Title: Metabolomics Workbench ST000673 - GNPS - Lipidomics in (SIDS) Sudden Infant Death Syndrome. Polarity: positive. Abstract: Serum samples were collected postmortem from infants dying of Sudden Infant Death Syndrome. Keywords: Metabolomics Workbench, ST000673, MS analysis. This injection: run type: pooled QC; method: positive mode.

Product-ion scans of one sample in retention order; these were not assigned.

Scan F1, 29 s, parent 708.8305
mass	Abundance
147.094	351
176.876	684
234.918	457
316.919	762
323.117	842
332.893	686
425.136	10000
426.139	442
427.133	1100
428.140	515
453.169	4851
455.165	494
512.877	452
609.261	385
610.840	422
611.312	400
611.340	644
611.366	500
649.193	398
649.287	413
649.320	398
659.907	357

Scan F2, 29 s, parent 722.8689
mass	Abundance
337.140	1492
337.182	244
425.135	10000
426.139	558
427.134	471
451.121	261
453.167	3447
454.176	228
591.294	236
625.025	299
625.359	1254
663.230	350
674.397	1029

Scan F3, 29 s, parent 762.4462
mass	Abundance
133.086	72
425.132	392
426.141	285
427.137	97
428.147	65
453.171	121
454.173	153
541.373	69
727.447	121
727.479	68
745.422	81
745.495	170
762.442	10000

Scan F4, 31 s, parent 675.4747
mass	Abundance
133.085	269
145.120	185
261.113	200
415.211	293
425.135	2641
437.192	9234
453.166	1432
454.170	207
455.163	257
577.289	189
615.184	241
658.379	189
666.960	523
675.473	10000

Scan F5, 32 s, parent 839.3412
mass	Abundance
425.135	3625
453.166	10000
839.338	1210

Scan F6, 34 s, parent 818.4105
mass	Abundance
119.086	1187
135.080	303
281.138	594
387.180	2588
404.207	1438
415.212	10000
432.238	5015
818.410	2676

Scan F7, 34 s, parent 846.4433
mass	Abundance
119.086	1516
135.081	629
281.138	1388
295.118	457
397.201	471
415.210	10000
432.237	5073
846.439	1830

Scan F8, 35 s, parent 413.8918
mass	Abundance
88.118	2680
100.115	10000
102.128	1443
117.090	3089
341.193	2638
397.208	5692

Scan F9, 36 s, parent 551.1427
mass	Abundance
137.071	387
415.216	200
453.169	10000
516.354	559
542.880	446
551.139	843

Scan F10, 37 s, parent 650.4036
mass	Abundance
119.088	554
135.080	121
203.145	152
219.175	5659
281.138	213
415.213	1941
432.240	576
437.189	156
438.196	249
453.170	182
454.170	159
615.375	147
650.405	10000

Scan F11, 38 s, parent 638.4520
mass	Abundance
89.062	242
101.099	139
133.086	200
145.122	336
147.103	169
159.140	190
177.113	162
189.148	230
191.126	189
203.164	263
224.124	143
224.175	359
235.157	146
415.210	480
432.238	158
437.196	220
438.197	204
453.172	267
454.170	184
629.944	894
630.447	302
638.455	10000

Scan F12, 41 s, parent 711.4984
mass	Abundance
133.085	195
147.103	177
159.137	192
191.130	151
279.093	202
280.099	168
297.170	184
297.220	204
416.211	273
437.194	3973
438.197	253
439.198	198
453.168	3030
455.166	243
702.994	397
711.499	10000

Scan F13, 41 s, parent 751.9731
mass	Abundance
119.086	1058
135.081	254
281.137	540
337.103	451
338.109	349
415.212	10000
432.238	4280
437.192	2913
438.197	3618
453.166	273
454.171	248
751.979	4009

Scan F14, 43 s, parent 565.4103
mass	Abundance
59.054	413
89.062	308
133.086	191
145.121	339
147.105	230
159.138	411
161.120	196
189.146	213
191.129	179
203.164	485
205.137	210
217.173	228
277.203	206
285.712	157
314.736	247
336.742	255
453.176	322
530.359	926
548.371	308
556.897	2046
557.403	401
565.408	10000

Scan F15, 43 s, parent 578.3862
mass	Abundance
171.101	403
229.145	689
257.177	299
287.184	853
315.217	1411
399.237	211
427.262	235
457.278	417
485.312	1697
543.352	10000
561.374	385
578.391	5596

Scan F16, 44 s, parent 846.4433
mass	Abundance
119.086	1248
135.081	485
281.139	1139
295.119	309
397.202	324
415.211	10000
432.238	3684
846.441	1343

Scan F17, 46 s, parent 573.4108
mass	Abundance
59.052	244
89.061	220
133.087	261
145.125	205
147.100	235
159.137	522
191.124	206
203.163	213
204.166	314
281.194	230
289.079	344
319.088	282
379.102	867
453.156	2372
513.177	10000
514.178	430
538.411	294
555.396	320
556.411	2124
564.898	545

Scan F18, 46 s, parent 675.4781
mass	Abundance
101.096	80
133.086	171
145.121	122
147.104	107
159.138	223
203.165	114
205.147	90
261.115	97
437.190	357
556.176	114
557.171	86
614.181	298
615.183	3899
616.176	1307
617.182	420
658.482	287
666.959	375
673.320	86
675.487	10000

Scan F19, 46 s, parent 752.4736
mass	Abundance
119.086	949
135.081	321
281.138	707
303.234	480
338.268	249
339.230	210
415.211	10000
432.237	2023
437.198	305
438.200	284
752.468	1974

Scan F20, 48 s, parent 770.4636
mass	Abundance
283.169	2139
339.232	8076
415.210	604
770.460	10000

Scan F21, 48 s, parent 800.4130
mass	Abundance
119.086	912
135.081	258
281.142	771
313.121	1100
369.184	5581
386.211	2646
397.200	324
415.211	10000
432.239	2289
453.161	264
454.165	205
800.416	3088

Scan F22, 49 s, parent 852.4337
mass	Abundance
437.193	10000
438.197	9932

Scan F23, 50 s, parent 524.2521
mass	Abundance
331.131	1170
377.091	495
387.193	697
395.103	1752
433.155	775
451.164	10000
507.225	643
524.255	1318

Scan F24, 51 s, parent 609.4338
mass	Abundance
89.060	191
101.098	120
133.086	261
145.121	151
147.103	164
159.138	251
177.109	98
203.161	175
247.185	128
249.175	105
316.218	123
317.225	104
318.224	106
429.277	87
437.193	376
487.310	85
516.343	259
572.398	159
574.389	1644
592.397	108
600.921	674
609.433	10000

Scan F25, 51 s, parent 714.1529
mass	Abundance
537.111	302
610.143	2302
654.131	10000
672.142	1290
714.152	6040

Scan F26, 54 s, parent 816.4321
mass	Abundance
119.088	370
133.066	364
251.128	1703
281.141	244
385.201	1328
402.228	838
415.210	3560
432.239	1218
439.251	250
474.282	267
616.177	10000
617.181	577
816.437	1194

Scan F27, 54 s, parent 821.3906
mass	Abundance
407.183	8667
437.193	10000
453.168	1368
804.583	248
821.383	4839

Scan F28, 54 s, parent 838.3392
mass	Abundance
423.158	374
424.161	368
453.167	403
454.170	411
521.140	782
594.168	1545
638.158	9844
656.168	998
838.335	10000

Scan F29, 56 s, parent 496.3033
mass	Abundance
55.060	59
83.086	128
100.114	1421
119.087	245
135.076	92
197.189	74
263.130	376
283.177	112
397.204	649
415.355	123
425.338	124
435.150	79
436.154	121
436.186	142
437.192	63
461.275	65
461.344	154
479.295	132
479.339	66
479.356	140
479.491	66
496.305	10000

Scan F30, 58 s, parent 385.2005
mass	Abundance
105.068	511
130.051	264
133.064	10000
233.114	202
235.131	695
251.128	5811
265.147	445
325.164	238
326.236	261
350.286	203
367.194	599
385.202	1760

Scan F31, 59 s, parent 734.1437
mass	Abundance
521.140	594
594.169	994
616.178	10000
617.185	369
638.159	5112
656.171	488
674.230	2288
734.147	3977

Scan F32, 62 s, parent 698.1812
mass	Abundance
521.140	1281
594.170	2039
638.158	10000
656.167	972
698.180	4412

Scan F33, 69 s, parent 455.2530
mass	Abundance
59.063	4395
101.101	148
103.076	119
119.011	128
119.082	349
134.093	136
159.138	316
177.164	313
191.123	163
203.155	168
205.150	126
223.170	132
354.227	166
377.351	114
395.333	117
395.358	293
401.332	324
414.261	240
419.353	482
437.362	185
446.836	1195
455.252	10000

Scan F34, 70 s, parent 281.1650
mass	Abundance
57.075	547
93.035	232
121.029	426
122.033	434
123.035	222
149.023	5229
150.027	6504
151.028	10000
168.039	324
169.041	299
205.086	244
206.088	464
207.092	1405
245.226	329
263.140	227
263.201	292
263.232	401
281.164	3152

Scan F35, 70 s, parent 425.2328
mass	Abundance
89.062	687
119.087	476
125.094	651
133.065	10000
141.091	1902
151.074	715
159.119	1102
165.089	842
169.104	946
177.127	969
187.112	3555
233.111	1777
233.127	667
239.150	1801
240.158	2820
275.164	3018
291.162	8955
338.212	535
365.223	1669
379.232	1417
408.334	3823
425.229	3408

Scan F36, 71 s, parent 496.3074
mass	Abundance
100.113	3140
104.108	165
119.085	191
125.001	143
184.073	781
185.074	336
186.079	363
263.127	443
283.175	402
397.202	1710
425.349	389
436.213	141
443.353	298
461.350	231
461.367	145
478.307	191
478.327	509
479.186	147
479.338	202
479.385	626
479.492	147
496.315	10000

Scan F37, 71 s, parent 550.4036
mass	Abundance
59.051	577
88.114	476
101.101	282
115.116	358
119.087	1907
147.103	465
159.138	669
191.129	388
208.160	270
265.110	836
272.259	264
292.723	366
363.292	407
399.186	1097
477.202	338
477.225	525
515.377	472
533.254	6670
533.368	339
533.386	709
541.891	2037
550.400	10000

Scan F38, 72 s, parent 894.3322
mass	Abundance
616.177	10000

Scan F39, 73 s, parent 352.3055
mass	Abundance
74.099	1943
85.105	261
89.061	1213
127.093	212
133.085	696
151.101	232
177.111	209
185.160	385
195.123	1385
279.101	210
317.214	280
317.242	839
335.194	230
335.278	10000
352.310	1803

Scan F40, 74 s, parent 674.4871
mass	Abundance
503.307	210
555.169	311
614.179	10000
616.173	2568
657.388	216
674.489	3965

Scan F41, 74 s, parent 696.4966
mass	Abundance
89.059	158
103.079	125
131.109	131
133.086	204
147.104	193
159.141	367
177.111	153
191.126	361
300.715	122
519.140	884
559.240	125
592.175	592
592.226	344
623.162	132
636.160	4441
654.162	919
661.305	136
679.325	414
687.995	324
688.479	185
694.266	372
696.496	10000

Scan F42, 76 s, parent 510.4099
mass	Abundance
289.213	398
299.246	727
317.244	685
327.235	544
329.253	424
331.250	730
361.279	762
363.254	732
377.347	389
379.291	627
415.358	988
421.340	740
429.355	589
429.377	450
433.368	1714
439.348	2837
447.394	495
457.364	5083
469.145	398
475.379	9888
493.389	10000
510.411	5371

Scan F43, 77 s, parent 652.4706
mass	Abundance
59.053	276
89.059	312
103.075	190
133.088	290
159.138	427
173.157	359
184.072	521
203.164	403
217.184	226
407.295	190
461.290	203
520.348	215
543.139	550
557.150	223
567.327	450
592.319	746
616.177	799
616.241	439
635.352	773
643.950	1010
644.449	240
652.473	10000

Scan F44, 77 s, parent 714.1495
mass	Abundance
610.141	1346
615.194	206
616.179	283
654.124	10000
672.137	900
714.150	6851

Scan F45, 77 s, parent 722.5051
mass	Abundance
133.086	159
177.113	117
247.204	92
291.229	258
335.257	58
542.326	77
579.335	79
616.178	257
617.174	1232
618.171	60
618.186	60
640.407	180
662.241	70
705.435	77
705.476	1207
720.197	85
722.504	10000

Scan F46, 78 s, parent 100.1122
mass	Abundance
53.043	446
55.056	10000
58.069	254
59.065	376
83.087	8193
100.114	7368

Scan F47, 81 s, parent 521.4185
mass	Abundance
86.098	356
104.108	1953
105.111	607
125.000	538
184.074	10000
185.076	2925
258.110	251
338.278	371
444.257	213
503.334	5074
503.407	258
519.677	228

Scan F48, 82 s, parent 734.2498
mass	Abundance
521.140	297
594.165	284
616.176	10000
617.182	251
638.159	2522
656.168	270
674.232	2268
734.255	753

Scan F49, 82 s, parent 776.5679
mass	Abundance
89.061	101
133.085	215
177.112	168
221.139	100
503.303	61
547.335	106
558.161	63
591.357	1257
616.178	427
617.182	1244
716.276	157
741.469	70
759.523	67
759.552	96
774.081	74
776.572	10000

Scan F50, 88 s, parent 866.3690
mass	Abundance
521.139	632
594.167	1376
638.157	9116
656.169	806
866.366	10000

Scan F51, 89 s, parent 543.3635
mass	Abundance
59.063	1234
104.108	704
105.111	379
146.981	501
338.272	463
483.130	615
483.249	1358
484.252	10000
487.160	637
525.398	508

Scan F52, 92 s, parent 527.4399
mass	Abundance
59.063	1707
268.143	90
341.178	118
342.181	151
364.295	113
386.281	166
423.293	110
441.283	78
467.188	115
467.231	77
469.337	202
483.172	505
484.251	78
486.291	160
491.307	657
492.348	99
492.382	112
492.428	82
502.337	66
510.398	378
525.758	122
527.440	10000

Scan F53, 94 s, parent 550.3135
mass	Abundance
100.115	422
119.087	3286
133.065	926
135.084	834
220.126	426
235.145	566
237.161	1678
279.122	744
297.133	742
309.138	1251
399.224	328
413.186	583
489.248	681
507.260	462
509.115	278
514.344	279
515.357	279
532.454	473
533.286	8735
533.396	474
533.412	474
550.308	10000

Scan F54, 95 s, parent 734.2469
mass	Abundance
521.147	329
594.173	919
616.178	10000
638.159	4480
656.169	324
674.230	2708
734.251	988

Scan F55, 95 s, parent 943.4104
mass	Abundance
496.351	410
518.314	513
519.328	187
521.327	280
522.125	234
614.184	406
615.160	305
615.196	432
616.174	8760
617.185	2715
630.212	257
639.165	891
779.004	429
943.411	10000

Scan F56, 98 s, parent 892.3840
mass	Abundance
521.137	409
594.167	1025
638.158	8179
656.171	601
892.381	10000

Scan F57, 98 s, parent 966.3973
mass	Abundance
459.250	198
518.321	2993
519.329	873
520.325	375
521.140	221
544.337	290
594.170	647
638.157	6177
656.167	401
767.471	124
966.397	10000

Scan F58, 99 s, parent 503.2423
mass	Abundance
59.063	841
88.114	837
119.084	757
161.018	976
251.107	523
258.173	424
286.215	894
297.069	569
300.253	458
314.275	1630
352.213	620
360.209	501
400.249	594
406.356	666
421.219	542
443.271	2294
444.281	7448
460.252	425
467.392	1499
485.405	582
486.313	8740
503.241	10000

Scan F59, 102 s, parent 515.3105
mass	Abundance
101.110	114
104.108	692
162.946	223
313.273	274
316.940	144
329.203	151
419.190	88
431.184	335
444.391	378
455.144	144
458.150	122
459.160	516
462.401	215
473.155	99
478.254	136
478.333	1108
479.263	99
485.774	330
497.357	109
498.312	207
498.411	154
515.314	10000

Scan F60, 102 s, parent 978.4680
mass	Abundance
518.323	447
616.177	10000
674.228	3499
978.468	1812

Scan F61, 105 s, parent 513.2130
mass	Abundance
133.083	238
250.984	1366
327.195	318
328.203	366
393.176	264
442.372	293
457.151	10000
478.398	653
496.405	1538
513.213	4907

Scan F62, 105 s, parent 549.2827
mass	Abundance
59.063	1250
119.085	179
133.064	124
175.132	57
184.072	330
228.998	130
306.263	75
324.280	77
349.224	267
435.176	147
437.191	640
489.243	95
489.304	253
491.263	285
491.362	95
531.442	598
532.261	99
540.890	66
549.284	10000

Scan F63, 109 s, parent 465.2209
mass	Abundance
119.084	1052
149.045	474
165.046	434
197.074	1154
209.132	435
220.124	3357
223.151	747
225.069	934
235.148	10000
237.164	3245
281.107	1132
299.116	573
313.136	876
331.146	6123
394.324	443
402.343	536
405.202	529
412.333	537
430.338	849
447.339	613
448.352	1703
465.221	5005
